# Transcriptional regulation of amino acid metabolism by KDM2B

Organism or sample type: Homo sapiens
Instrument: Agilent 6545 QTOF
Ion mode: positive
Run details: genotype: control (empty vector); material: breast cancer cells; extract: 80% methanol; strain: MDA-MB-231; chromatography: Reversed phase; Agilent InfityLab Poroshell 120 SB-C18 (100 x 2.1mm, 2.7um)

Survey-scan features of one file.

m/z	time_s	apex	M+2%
473.118	85	1.8e5	-
804.532	85	1.7e5	-
498.000	85	1.6e5	-
511.983	85	1.5e5	-
1000.975	85	1.5e5	-
219.097	85	1.5e6	-
222.997	85	1.1e6	-
249.107	85	1.1e6	-
172.120	85	6.4e5	-
333.176	85	5.4e5	-
526.953	85	4.3e5	-
164.091	85	4.0e5	-
210.042	85	3.8e5	-
306.129	85	3.8e5	-
257.074	85	3.8e5	-
272.171	85	3.5e5	-
217.118	85	3.3e5	-
259.091	85	3.2e5	-
110.060	85	2.5e5	-
893.045	85	2.3e5	-
871.061	85	2.2e5	-
236.149	85	2.1e5	-
244.979	85	2.1e5	-
958.985	85	1.7e5	-
199.032	86	1.3e6	-
187.107	86	9.5e5	-
487.996	86	9.0e5	-
177.050	86	8.3e5	-
744.080	86	6.2e5	-
372.545	86	5.2e5	-
628.004	86	3.7e5	-
665.983	86	3.7e5	-
499.116	86	2.7e5	-
383.535	86	1.7e5	-
647.053	86	1.6e5	-
172.984	87	9.7e5	-
152.055	87	9.3e5	-
242.006	87	8.3e5	-
280.138	87	5.6e5	-
484.116	87	4.5e5	-
250.085	87	4.2e5	-
197.053	87	3.9e5	-
565.965	87	2.9e5	-
766.063	87	2.4e5	-
361.171	87	2.0e5	-
707.969	87	1.9e5	-
685.987	87	1.9e5	-
398.010	87	1.5e5	-
334.996	87	1.2e6	-
194.966	87	8.4e5	-
356.977	87	6.5e5	-
276.969	87	5.6e5	-
313.013	87	4.8e5	-
342.069	87	3.2e5	-
135.080	87	2.3e5	-
694.935	87	2.2e5	-
234.953	87	2.0e5	-
481.047	87	1.8e5	-
503.027	87	1.8e5	-
378.959	87	1.7e5	-
218.981	87	1.7e5	-
350.969	87	1.7e5	-
484.275	88	1.3e6	4
205.118	88	8.9e5	-
298.951	88	7.9e5	-
299.084	88	6.9e5	-
369.006	88	6.1e5	-
487.115	88	4.4e5	-
236.951	88	3.2e5	-
467.136	88	1.7e5	-
729.953	88	1.6e5	-
156.102	89	5.4e5	-
258.932	89	5.1e5	-
119.085	89	3.7e5	-
320.932	89	3.0e5	-
203.223	89	2.4e5	-
260.930	89	1.8e5	-
527.955	89	1.7e5	-
664.116	89	1.5e5	-
252.101	90	7.3e5	-
193.118	90	5.4e5	-
186.016	90	4.7e5	-
237.053	90	3.7e5	-
592.941	90	2.8e5	-
244.999	90	2.8e5	-
249.982	90	2.7e5	-
290.000	90	2.5e5	-
311.982	90	2.0e5	-
222.914	90	1.9e5	-
618.873	90	1.6e5	-
332.034	90	1.6e5	-
164.930	90	1.2e6	-
114.066	90	6.2e5	-
310.052	90	3.9e5	-
138.906	90	3.3e5	-
226.951	90	2.6e5	-
262.906	90	2.5e5	-
131.053	90	2.2e5	-
304.160	90	2.0e5	-
628.901	90	1.9e5	-
